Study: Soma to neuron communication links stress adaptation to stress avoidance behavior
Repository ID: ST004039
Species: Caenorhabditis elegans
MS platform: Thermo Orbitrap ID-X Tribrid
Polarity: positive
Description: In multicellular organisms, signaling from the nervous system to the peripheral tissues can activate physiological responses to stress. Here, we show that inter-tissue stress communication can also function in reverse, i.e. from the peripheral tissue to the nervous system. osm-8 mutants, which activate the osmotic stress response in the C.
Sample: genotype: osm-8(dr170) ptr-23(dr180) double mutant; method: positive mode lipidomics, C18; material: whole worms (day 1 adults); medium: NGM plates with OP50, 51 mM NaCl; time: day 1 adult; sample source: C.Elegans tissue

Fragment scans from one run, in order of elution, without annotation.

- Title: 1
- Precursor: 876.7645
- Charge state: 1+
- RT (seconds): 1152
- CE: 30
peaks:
95.0856 91 / 135.1175 90 / 184.0729 100 / 396.9420 45

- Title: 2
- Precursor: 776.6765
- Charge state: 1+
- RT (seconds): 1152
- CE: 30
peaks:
133.0871 49 / 184.0732 100 / 213.9254 53 / 216.7886 46 / 705.5768 48

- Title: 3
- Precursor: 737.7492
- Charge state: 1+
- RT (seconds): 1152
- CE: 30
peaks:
88.1120 100 / 335.3869 15

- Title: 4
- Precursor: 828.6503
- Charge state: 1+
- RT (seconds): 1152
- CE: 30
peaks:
109.1009 100 / 157.3053 70 / 184.0740 89 / 317.3584 84

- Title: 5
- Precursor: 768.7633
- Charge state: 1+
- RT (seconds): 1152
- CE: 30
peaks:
88.1119 100 / 94.0887 37 / 184.0739 54 / 198.0242 32 / 546.6666 35

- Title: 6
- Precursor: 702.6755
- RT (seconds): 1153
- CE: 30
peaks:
78.0711 26 / 89.0594 100 / 133.0864 80 / 163.9935 15 / 175.0503 16 /
208.9321 13

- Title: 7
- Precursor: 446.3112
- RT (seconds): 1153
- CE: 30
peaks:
88.1118 100 / 102.1276 26 / 225.7845 13 / 252.8718 13

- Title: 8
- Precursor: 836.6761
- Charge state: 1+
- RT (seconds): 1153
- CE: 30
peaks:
95.0858 62 / 109.1019 70 / 184.0730 100 / 681.3441 54

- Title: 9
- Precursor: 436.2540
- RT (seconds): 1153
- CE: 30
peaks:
57.0697 5 / 71.0855 14 / 106.0565 5 / 149.0233 100 / 167.0345 18

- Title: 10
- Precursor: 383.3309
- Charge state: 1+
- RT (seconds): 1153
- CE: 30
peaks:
66.9842 19 / 88.1127 24 / 102.1273 21 / 153.9096 18 / 172.0994 16 /
273.9858 16 / 383.3300 100

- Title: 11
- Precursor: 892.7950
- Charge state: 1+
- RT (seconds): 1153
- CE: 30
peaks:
159.8653 81 / 184.0726 100 / 510.2321 94

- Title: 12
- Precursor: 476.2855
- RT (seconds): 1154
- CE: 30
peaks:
59.0602 43 / 76.0384 38 / 88.1120 100 / 102.1272 49 / 129.1085 37 /
156.9131 37 / 159.0980 39 / 283.2575 38

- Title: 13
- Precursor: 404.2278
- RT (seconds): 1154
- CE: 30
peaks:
59.0604 22 / 60.9089 18 / 88.1118 100 / 102.1276 22

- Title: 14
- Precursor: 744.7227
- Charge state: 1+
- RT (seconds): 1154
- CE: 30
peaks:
78.9946 26 / 84.0047 25 / 88.1121 100 / 115.9196 26 / 120.9018 25 /
150.9113 27 / 171.9500 30 / 603.5408 34

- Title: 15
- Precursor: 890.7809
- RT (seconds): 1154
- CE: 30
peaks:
95.0853 56 / 107.0231 69 / 178.0476 54 / 184.0732 100

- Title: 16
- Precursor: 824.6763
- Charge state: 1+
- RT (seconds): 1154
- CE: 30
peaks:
95.0852 100 / 109.1013 52 / 123.1166 57 / 131.0848 65 / 161.1328 61 /
175.1484 58 / 184.0722 56 / 595.4755 79

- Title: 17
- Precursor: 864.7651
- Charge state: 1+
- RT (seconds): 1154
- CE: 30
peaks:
93.9212 59 / 95.0856 75 / 109.1012 88 / 184.0744 78 / 201.1629 60 /
225.8416 49 / 294.7861 50 / 492.6841 47 / 549.4968 87 / 561.4855 100

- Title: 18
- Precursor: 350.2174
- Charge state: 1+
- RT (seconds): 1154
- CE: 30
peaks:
56.3130 100 / 58.5208 98 / 81.0007 96 / 83.2320 96 / 102.1277 88

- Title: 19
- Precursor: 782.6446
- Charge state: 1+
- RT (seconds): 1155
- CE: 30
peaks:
94.1105 34 / 95.0850 40 / 98.9769 43 / 149.0436 37 / 149.1332 33 /
167.0710 100 / 184.0731 65 / 311.8611 35 / 495.9534 42

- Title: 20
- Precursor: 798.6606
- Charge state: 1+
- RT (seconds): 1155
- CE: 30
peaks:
123.1166 69 / 135.1170 88 / 184.0742 100 / 333.7154 57 / 376.9945 55 /
463.8619 50 / 479.4167 67 / 555.4350 58

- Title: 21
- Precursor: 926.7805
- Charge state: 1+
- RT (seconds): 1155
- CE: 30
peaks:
184.0728 82 / 196.9680 40 / 273.9480 46 / 462.6779 43 / 589.5211 100 /
716.2449 51

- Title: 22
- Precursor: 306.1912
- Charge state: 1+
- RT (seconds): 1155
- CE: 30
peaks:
64.3802 75 / 71.4005 80 / 75.4205 76 / 79.7269 75 / 99.1904 85 /
123.6787 100 / 164.2907 83 / 239.7065 100 / 270.5770 93

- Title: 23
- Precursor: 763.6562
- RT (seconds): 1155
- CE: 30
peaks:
102.1275 100 / 179.1217 18 / 436.8026 18 / 478.7104 18

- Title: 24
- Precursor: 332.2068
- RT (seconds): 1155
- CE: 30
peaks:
74.0962 34 / 88.1122 100 / 89.9581 34 / 289.1986 33

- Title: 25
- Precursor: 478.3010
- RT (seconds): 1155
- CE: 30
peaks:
88.1119 100

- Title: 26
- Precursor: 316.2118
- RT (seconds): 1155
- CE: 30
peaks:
107.0910 56 / 111.0440 75 / 210.1954 56 / 245.0652 58 / 316.2090 100

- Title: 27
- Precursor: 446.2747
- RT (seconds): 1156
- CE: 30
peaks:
51.4334 11 / 57.7274 11 / 86.2733 12 / 88.1118 100 / 102.1280 28 /
192.7211 12 / 380.4855 13

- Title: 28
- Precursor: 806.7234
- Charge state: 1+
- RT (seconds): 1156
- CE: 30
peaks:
102.1279 100 / 184.0742 52 / 188.3205 29 / 268.5126 29 / 689.1787 30

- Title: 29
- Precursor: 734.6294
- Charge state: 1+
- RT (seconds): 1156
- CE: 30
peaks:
81.0701 72 / 95.0854 48 / 123.1160 46 / 142.0619 36 / 184.0732 44 /
439.3788 82 / 477.3950 100 / 531.1542 37 / 561.4898 99 / 647.5528 36

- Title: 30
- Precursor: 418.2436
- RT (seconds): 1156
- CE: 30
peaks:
88.1120 100 / 102.1274 33 / 136.0448 22 / 178.2181 24

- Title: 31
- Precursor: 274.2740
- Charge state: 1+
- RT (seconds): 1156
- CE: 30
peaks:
59.3796 12 / 60.3507 12 / 67.2986 12 / 94.2831 12 / 274.2741 100

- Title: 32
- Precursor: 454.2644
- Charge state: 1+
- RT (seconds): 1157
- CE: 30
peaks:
55.9950 46 / 83.4929 45 / 88.1121 100 / 100.0101 48 / 244.4123 47

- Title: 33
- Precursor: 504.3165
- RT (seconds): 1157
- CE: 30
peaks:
59.5529 18 / 59.9115 14 / 88.1119 100 / 123.3855 15 / 142.5555 16 /
219.3241 19

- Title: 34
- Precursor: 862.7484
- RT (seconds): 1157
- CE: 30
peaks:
93.0697 61 / 95.0156 27 / 95.0854 91 / 107.0854 59 / 109.1010 57 /
117.0700 49 / 119.0858 31 / 121.1009 100 / 123.0812 29 / 131.0858 60 /
133.1015 41 / 135.1174 77 / 143.0863 44 / 145.1014 34 / 161.1326 40 /
173.1324 54 / 178.1382 29 / 184.0739 60 / 185.1334 35 / 201.1642 47 /
335.2637 32 / 412.7387 26 / 543.4391 73

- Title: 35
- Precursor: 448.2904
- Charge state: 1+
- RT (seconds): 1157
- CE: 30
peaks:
74.0960 14 / 88.1118 100 / 102.1275 16 / 102.9081 10

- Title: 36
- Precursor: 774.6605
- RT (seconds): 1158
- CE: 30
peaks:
83.0862 34 / 95.0857 86 / 121.1012 44 / 184.0734 100 / 255.1071 30 /
256.7485 30 / 369.0496 35 / 479.4107 81 / 531.4425 90

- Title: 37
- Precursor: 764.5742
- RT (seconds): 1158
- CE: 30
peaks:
84.0832 5 / 102.1276 100 / 119.1601 5 / 729.5102 6

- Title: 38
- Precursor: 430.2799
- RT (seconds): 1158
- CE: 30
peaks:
53.2173 13 / 56.6724 15 / 88.1117 100 / 102.1276 22 / 136.5742 16 /
207.1381 14 / 332.4151 17

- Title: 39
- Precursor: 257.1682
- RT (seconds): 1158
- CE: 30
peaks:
70.0792 16 / 257.1684 100

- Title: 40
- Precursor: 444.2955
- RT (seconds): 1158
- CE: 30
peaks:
59.0605 26 / 61.3203 23 / 88.1121 100 / 102.1278 51 / 111.7693 20 /
130.4679 20 / 141.3075 23 / 213.4777 23
